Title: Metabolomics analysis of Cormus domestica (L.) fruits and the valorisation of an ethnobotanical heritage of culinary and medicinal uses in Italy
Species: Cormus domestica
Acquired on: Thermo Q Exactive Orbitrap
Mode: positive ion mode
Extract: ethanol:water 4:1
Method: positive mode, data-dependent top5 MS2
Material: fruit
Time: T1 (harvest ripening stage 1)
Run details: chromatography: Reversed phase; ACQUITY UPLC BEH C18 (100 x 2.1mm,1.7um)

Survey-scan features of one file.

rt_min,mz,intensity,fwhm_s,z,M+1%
1.45,142.0862,5.1e5,23,-,-
1.46,341.0632,7.3e5,22,-,-
1.48,181.0946,6.9e5,20,-,-
1.49,172.9923,1.4e6,114,-,-
1.49,118.9425,9.6e5,117,-,-
1.49,116.9718,9.3e5,126,-,-
1.50,159.0130,3.3e6,124,-,-
1.50,161.9695,1.3e6,127,-,-
1.56,139.0389,2.0e6,27,1,7
1.56,323.0736,1.0e6,8,-,-
1.56,153.0546,6.7e5,12,-,-
1.56,318.1183,4.9e5,9,-,-
1.57,254.1597,7.8e5,11,-,-
1.57,247.0577,5.8e5,13,-,-
1.60,262.1649,7.5e5,15,-,-
1.61,120.9807,1.8e6,8,-,-
1.64,538.1271,7.3e5,10,1,29
1.65,201.1095,1.3e6,8,-,-
1.66,172.9767,2.5e6,120,-,-
1.66,148.9757,1.0e6,76,-,-
1.66,217.1545,5.6e5,15,-,-
1.68,139.0181,8.7e5,125,-,-
1.69,120.9807,1.8e6,7,-,-
1.70,232.1178,8.1e5,21,-,-
1.72,303.1050,5.4e5,10,-,-
1.76,261.0944,9.6e5,15,-,-
1.76,245.1359,8.0e5,24,-,-
1.79,171.0987,7.0e5,14,-,-
1.80,244.2019,1.9e6,9,1,13
1.81,116.9858,4.0e6,68,-,-
1.81,120.9807,1.9e6,11,-,-
1.81,136.9531,8.2e5,108,-,-
1.88,150.9687,2.9e6,126,-,-
1.88,104.9633,2.1e6,210,-,-
1.88,143.0702,9.5e5,14,-,-
1.88,161.0807,7.4e5,13,-,-
1.88,90.9476,5.9e5,119,-,-
1.88,243.0837,5.0e5,15,-,-
1.89,183.0627,6.4e6,12,1,8
1.89,125.0596,2.0e6,13,-,-
1.91,141.0545,9.0e5,299,-,-
1.92,136.1120,3.1e6,17,1,11
1.92,149.9609,3.1e6,119,-,-
1.92,111.0232,1.6e6,125,-,-
1.92,103.0541,5.0e5,11,-,-
1.95,153.0546,6.0e5,17,-,-
1.95,199.0573,5.4e5,16,-,-
1.99,127.0752,5.7e5,56,-,-
1.99,211.0574,5.1e5,13,-,-
2.01,220.1178,5.8e5,13,-,-
2.03,329.1206,1.2e6,11,-,-
2.03,225.0731,1.2e6,12,-,-
2.09,191.9718,7.4e5,137,-,-
2.11,105.0032,8.4e5,121,-,-
2.12,153.0545,5.0e5,6,-,-
2.15,163.9649,5.5e5,126,-,-
2.16,177.9558,9.5e5,119,-,-
2.18,148.9757,1.0e6,23,-,-
2.18,328.1390,5.3e5,15,-,-
2.18,131.9503,5.2e5,121,-,-
2.19,102.9702,4.0e6,95,-,-
2.19,155.0338,1.4e6,19,-,-
2.19,334.1131,7.1e5,10,-,-
2.20,121.0075,1.1e6,130,-,-
2.20,339.0686,1.0e6,11,1,17
2.20,153.0545,5.1e5,5,-,-
2.22,134.0599,1.7e6,9,-,-
2.22,174.0524,1.3e6,9,-,-
2.22,186.9809,5.2e5,125,-,-
2.22,106.0651,5.2e5,9,-,-
2.23,167.0129,5.1e5,126,-,-
2.24,241.1044,5.3e5,18,-,-
2.26,289.1257,1.0e6,13,-,-
2.28,127.0752,5.7e5,14,-,-
2.30,120.9807,1.9e6,52,-,-
2.34,311.0737,1.4e6,9,1,13
2.35,116.9858,4.5e6,36,-,-
2.38,215.0887,1.2e6,14,-,-
2.38,183.0625,7.7e5,14,-,-
2.41,197.0781,5.7e5,15,-,-
2.43,153.0545,5.7e5,11,-,-
2.46,247.0124,3.0e6,10,1,10
2.46,261.9770,2.4e6,10,-,-
2.46,231.0348,1.1e6,10,-,-
2.46,270.9788,1.0e6,10,-,-
2.46,201.0158,9.8e5,10,-,-
2.46,378.0242,6.1e5,8,-,-
2.46,271.0291,5.8e5,11,-,-
2.46,272.9757,5.4e5,11,-,-
2.47,262.9849,1.9e6,10,1,9
2.47,207.0238,1.7e6,10,-,-
2.47,233.0235,9.3e5,10,-,-
2.47,245.0994,8.5e5,8,-,-
2.47,191.0387,7.7e5,10,-,-
2.47,71.0126,6.2e5,10,-,-
2.47,355.0794,5.1e5,6,-,-
2.49,339.1049,5.5e6,6,1,16
2.49,137.0596,3.5e6,7,1,8
2.49,89.0232,2.1e6,10,-,-
2.49,182.0334,1.6e6,8,-,-
2.49,334.1495,8.1e5,6,-,-
2.49,208.1178,5.3e5,10,-,-
2.53,323.0737,9.2e5,7,-,-
2.54,116.9858,4.8e6,8,-,-
2.54,177.0756,1.1e6,11,-,-
2.55,183.0986,9.6e5,10,-,-
2.57,171.0652,2.1e6,6,-,-
2.57,371.0738,7.1e5,6,-,-
2.58,146.0599,1.7e6,8,-,-
2.58,392.0950,6.5e5,6,-,-
2.59,203.1390,1.0e6,8,-,-
2.61,127.0752,7.8e5,14,-,-
2.62,102.9702,3.2e6,13,-,-
2.62,149.0025,2.1e6,334,-,-
2.62,178.1225,1.4e6,51,1,11
2.62,367.1499,7.6e5,6,-,-
2.63,222.1487,2.3e6,7,1,14
2.63,130.9651,9.2e5,114,-,-
2.63,347.1311,7.0e5,15,-,-
2.65,116.9858,5.9e6,7,-,-
2.65,142.0862,5.4e5,18,-,-
2.66,140.0681,2.0e6,112,-,-
2.67,169.0495,3.2e6,8,-,-
2.67,242.0997,3.0e6,11,1,9
2.67,348.1288,2.1e6,6,1,15
2.67,157.0833,1.5e6,10,-,-
2.70,116.9858,6.1e6,6,-,-
2.72,223.1076,6.6e5,10,-,-
2.73,359.1311,1.7e6,4,-,-
2.73,139.0753,1.1e6,11,-,-
2.73,354.1757,6.8e5,4,-,-
2.73,151.0364,5.5e5,7,-,-
2.73,157.0860,5.1e5,5,-,-
2.74,111.0440,5.9e6,10,1,7
2.74,182.0785,9.5e5,6,-,-
2.76,323.1101,3.1e6,4,1,17
2.76,261.1444,5.9e5,7,-,-
2.76,180.1382,5.2e5,4,-,-
2.76,206.0335,5.0e5,7,-,-
2.77,181.9870,1.7e6,127,-,-
2.77,339.0840,8.5e5,4,-,-
2.78,211.0938,1.7e6,10,-,-
2.78,515.1369,5.8e5,5,-,-
2.80,347.0950,1.9e6,4,-,-
2.80,231.0837,1.5e6,5,-,-
2.80,217.5413,5.4e5,17,-,-
2.80,216.0865,5.0e5,9,-,-
2.80,91.0540,4.9e5,8,-,-
2.82,206.1386,1.3e6,4,-,-
2.82,111.0803,1.1e6,12,-,-
2.82,234.1698,8.5e5,9,-,-
2.82,431.0447,7.8e5,12,-,-
2.82,243.1202,6.6e5,13,-,-
2.84,217.1044,3.1e6,11,1,8
2.84,163.0317,2.4e6,4,-,-
2.84,455.0266,2.0e6,12,1,21
2.84,195.1226,2.0e6,6,-,-
2.84,163.0293,1.1e6,5,-,-
2.84,171.1016,9.5e5,9,-,-
2.84,240.1804,7.8e5,11,-,-
2.84,123.0997,5.4e5,45,-,-
2.85,398.1444,6.1e6,5,1,18
2.85,179.0337,3.3e6,9,1,9
2.85,193.0706,3.0e6,10,1,9
2.85,163.0322,2.8e6,9,-,-
2.85,194.1175,2.6e6,26,-,-
2.85,729.1635,2.4e6,10,1,34
2.85,157.0495,1.2e6,15,-,-
2.85,391.0421,1.1e6,7,-,-
2.85,175.0600,1.0e6,17,-,-
2.85,138.0913,8.0e5,10,-,-
2.85,762.1082,6.9e5,11,1,59
2.85,124.0756,6.0e5,8,-,-
2.85,373.0673,5.5e5,10,-,-
2.86,136.1120,2.0e6,14,-,-
2.86,233.5546,5.3e5,11,-,-
2.86,462.0214,5.2e5,11,-,-
2.88,318.1548,2.8e6,6,1,13
2.88,439.0547,1.5e6,12,-,-
2.88,345.1302,9.0e5,6,-,-
2.88,222.1123,8.1e5,14,-,-
2.88,127.0752,5.9e5,9,-,-
2.89,346.1856,7.0e5,6,-,-
2.89,425.0644,6.4e5,12,-,-
2.90,183.0988,4.2e6,8,1,9
2.90,143.1066,2.4e6,8,1,11
2.90,161.1171,2.0e6,7,-,-
2.90,454.0190,2.0e6,12,-,-
2.90,206.1750,1.4e6,7,-,-
2.90,125.0960,1.0e6,10,-,-
2.90,226.5466,9.6e5,12,-,-
2.90,325.0920,9.4e5,11,-,-
2.90,107.0854,8.6e5,8,-,-
2.90,372.1004,8.6e5,11,-,-
2.90,457.0272,6.5e5,12,-,-
2.90,130.9649,6.0e5,7,-,-
2.90,169.0856,6.0e5,21,-,-
2.90,232.1541,5.7e5,10,-,-
2.90,384.1143,5.1e5,7,-,-
2.90,289.0706,5.0e5,11,-,-
2.92,551.1231,2.1e6,10,2,59
2.92,728.1710,1.6e6,10,2,86
2.92,258.1810,8.9e5,10,-,-
2.92,423.0766,8.5e5,12,-,-
2.93,163.0326,3.6e6,6,1,15
2.93,374.0756,2.7e6,11,2,47
2.93,163.0459,2.4e6,6,-,-
2.93,216.1229,2.2e6,7,-,-
2.93,107.0490,1.4e6,10,-,-
2.93,145.0281,1.4e6,10,-,-
2.93,243.0474,9.5e5,9,-,-
2.93,177.0544,9.2e5,10,-,-
2.94,393.0579,6.7e6,11,1,17
2.94,371.0972,4.7e6,11,-,-
2.94,165.0430,2.5e6,10,-,-
2.94,238.1072,2.5e6,4,-,-
2.94,726.2239,1.9e6,10,1,28
2.94,117.0334,1.8e6,10,-,-
2.94,385.1128,1.8e6,11,-,-
2.94,163.0474,1.5e6,4,-,-
2.94,373.1131,1.5e6,10,1,18
2.94,89.0382,1.4e6,10,-,-
2.94,226.1283,1.1e6,12,-,-
2.94,151.0388,9.7e5,11,-,-
2.94,163.0499,9.0e5,10,-,-
2.94,88.7743,7.1e5,10,-,-
2.94,557.1480,6.9e5,12,-,-
2.94,326.1805,6.8e5,5,-,-
2.94,279.1336,6.7e5,4,-,-
2.94,707.1815,6.0e5,4,-,-
2.94,360.1646,5.4e5,5,-,-
2.96,303.1050,2.2e6,7,-,-
2.96,168.0654,1.6e6,7,-,-
2.96,463.0210,1.2e6,12,-,-
2.96,465.0176,6.9e5,12,-,-
2.96,298.1499,6.9e5,6,-,-
2.96,234.1333,5.4e5,4,-,-
2.97,334.1496,1.6e6,9,-,-
2.97,369.1153,1.3e6,7,-,-
2.97,361.1107,7.5e5,8,-,-
2.97,236.0528,6.0e5,10,-,-
2.97,498.1579,5.0e5,7,-,-
2.99,339.1049,2.9e6,4,-,-
2.99,211.0574,1.2e6,9,-,-
2.99,171.0622,1.0e6,6,-,-
2.99,353.0635,8.1e5,4,-,-
2.99,421.1676,5.5e5,5,-,-
3.00,157.0833,3.9e6,9,1,7
3.00,337.0902,2.8e6,9,1,17
3.00,332.1338,2.3e6,9,1,15
3.01,134.9963,3.9e6,8,-,-
3.01,115.0389,2.9e6,71,-,-
3.01,143.0338,2.3e6,56,-,-
3.01,120.9808,1.2e6,51,-,-
3.01,539.1370,6.7e5,12,1,25
3.03,280.1631,1.2e6,5,-,-
3.03,127.0751,6.9e5,6,-,-
3.03,167.0693,5.3e5,16,-,-
3.03,174.0288,5.2e5,60,-,-
3.04,180.1017,1.2e6,9,-,-
3.04,131.0702,1.0e6,7,-,-
3.04,214.0708,9.0e5,11,-,-
3.05,113.0596,6.2e6,6,1,8
3.08,222.1487,2.1e6,5,1,16
3.08,499.1437,6.3e5,14,-,-
3.08,660.1705,6.1e5,3,-,-
3.09,158.9630,1.8e6,202,-,-
3.09,209.0893,1.2e6,7,-,-
3.09,143.1066,1.0e6,13,-,-
3.09,227.1752,5.3e5,6,-,-
3.11,183.0988,3.5e6,7,-,-
3.11,246.1699,2.9e6,6,1,13
3.12,141.0909,5.8e6,6,1,9
3.12,224.1280,1.1e6,7,-,-
3.12,167.0703,8.6e5,10,-,-
3.12,204.1594,7.9e5,6,-,-
3.13,325.0918,4.9e6,7,1,16
3.13,223.0939,4.3e6,6,1,9
3.13,123.0803,2.1e6,7,-,-
3.13,294.1789,5.6e5,4,-,-
3.13,201.1122,5.2e5,6,-,-
3.15,365.0842,3.6e6,12,1,15
3.15,253.1521,3.2e6,7,1,12
3.15,231.1702,2.2e6,8,-,-
3.15,183.1020,2.0e6,4,1,11
3.15,272.1968,1.5e6,4,-,-
3.15,169.0496,1.2e6,7,-,-
3.15,545.1476,7.7e5,4,-,-
3.16,367.1499,2.0e6,6,1,18
3.16,125.0596,1.5e6,7,-,-
3.16,160.9598,1.1e6,335,1,16
3.16,139.0752,6.2e5,23,-,-
3.17,204.1230,4.4e6,6,1,10
3.17,232.1542,4.3e6,6,1,12
3.17,173.0287,4.2e6,189,-,-
3.17,179.0675,3.2e6,6,1,8
3.17,109.0647,3.0e6,6,1,9
3.17,146.0599,2.0e6,6,-,-
3.17,225.0522,1.8e6,6,-,-
3.17,187.0968,1.5e6,6,-,-
3.17,127.0752,1.2e6,8,-,-
3.17,118.0650,1.1e6,6,-,-
3.17,97.0647,1.0e6,6,-,-
3.17,144.0807,1.0e6,6,-,-
3.17,132.0806,9.6e5,5,-,-
3.17,168.0655,9.0e5,6,-,-
3.17,267.1315,5.6e5,5,-,-
3.17,389.1418,5.5e5,5,-,-
3.19,227.0789,2.7e6,5,1,14
3.19,119.0189,2.0e6,260,1,15
3.19,226.1912,1.7e6,8,-,-
3.19,159.0916,1.6e6,5,-,-
3.19,130.9651,9.1e5,70,-,-
3.19,202.1437,7.5e5,6,-,-
3.19,130.0649,6.5e5,6,-,-
3.19,206.0945,6.0e5,6,-,-
3.19,157.0860,5.9e5,7,-,-
3.20,102.0913,5.3e6,5,1,5
3.21,243.0474,1.7e6,6,-,-
3.21,157.0495,1.0e6,7,-,-
3.23,256.1155,6.0e5,6,-,-
3.24,117.0909,6.4e5,6,-,-
3.25,219.0264,1.3e6,49,-,-
3.25,309.0944,1.1e6,10,-,-
3.25,167.0311,5.8e5,65,-,-
3.27,140.0681,2.3e6,37,-,-
3.27,383.0948,1.6e6,7,1,18
3.27,165.0546,1.6e6,7,-,-
3.27,147.0439,1.0e6,7,-,-
3.27,511.1422,7.1e5,8,-,-
3.27,199.0601,6.3e5,7,-,-
3.27,506.1868,5.9e5,4,-,-
3.28,157.0834,4.7e6,6,1,6
3.28,83.0854,2.4e6,6,-,-
3.28,135.1014,1.4e6,6,-,-
3.28,101.0960,1.1e6,6,-,-
3.30,220.1695,5.2e5,6,-,-
3.31,119.1066,5.9e5,5,-,-
3.31,269.0995,5.3e5,7,-,-
3.32,133.0647,2.1e6,6,-,-
3.32,241.1044,1.1e6,11,-,-
3.32,213.0522,1.1e6,5,-,-
3.32,123.0416,7.7e5,5,-,-
3.32,335.1100,7.7e5,6,-,-
3.34,157.0859,2.4e6,4,-,-
3.34,115.0753,2.3e6,6,-,-
3.34,220.1542,1.7e6,6,-,-
3.34,97.0647,1.1e6,6,-,-
3.34,139.0752,6.1e5,25,-,-
3.35,163.1327,6.2e6,8,1,9
3.35,134.9964,4.4e6,18,-,-
3.35,236.1644,4.4e6,6,1,15
3.35,247.0853,7.8e5,7,-,-
3.35,112.9657,6.4e5,179,-,-
3.35,208.1331,5.9e5,6,-,-
3.36,471.1472,1.1e6,6,1,18
3.38,231.1702,2.5e6,5,1,12
3.38,208.1906,8.1e5,6,-,-
3.38,347.2403,6.9e5,4,-,-
3.39,229.1046,1.3e6,6,-,-
3.40,301.1257,1.6e6,6,-,-
3.42,136.0732,4.3e6,4,-,-
3.42,347.1675,1.6e6,8,-,-
3.42,141.0885,1.3e6,4,-,-
3.42,353.1205,1.0e6,6,-,-
3.42,167.0674,9.5e5,5,-,-
3.42,151.0753,8.7e5,8,-,-
3.42,280.9955,8.3e5,67,-,-
3.42,166.1225,5.8e5,5,-,-
3.42,145.0858,5.6e5,6,-,-
3.43,83.0854,2.5e6,4,-,-
3.43,101.0960,9.7e5,4,-,-
3.43,181.0466,9.6e5,4,-,-
3.44,183.0989,8.5e5,6,-,-
3.44,274.1648,6.4e5,6,-,-
3.46,181.0832,2.1e6,5,-,-
3.46,251.0889,1.7e6,6,-,-
3.47,347.1313,5.4e5,12,-,-
3.48,165.0532,9.1e5,7,-,-
3.48,255.1201,5.2e5,6,-,-
3.51,179.0703,4.0e6,5,1,10
3.51,119.0491,1.8e6,5,-,-
3.51,165.0546,1.4e6,3,-,-
3.51,699.1897,9.3e5,3,-,-
3.51,377.0634,8.2e5,5,-,-
3.51,423.0598,6.7e5,5,-,-
3.51,438.0243,6.2e5,5,-,-
3.51,439.0320,5.8e5,4,-,-
3.52,323.1101,5.2e6,5,1,16
3.52,318.1547,1.4e6,5,-,-
3.52,213.0731,1.3e6,4,-,-
3.54,303.1414,3.1e6,5,1,12
3.54,275.1101,2.0e6,5,-,-
3.54,195.0990,1.4e6,5,-,-
3.54,295.1652,5.5e5,3,-,-
3.55,261.1308,4.3e6,5,1,10
3.55,171.0652,2.3e6,4,-,-
3.55,367.0999,2.2e6,6,1,16
3.55,239.1488,2.0e6,5,1,10
3.55,345.1179,1.6e6,6,-,-
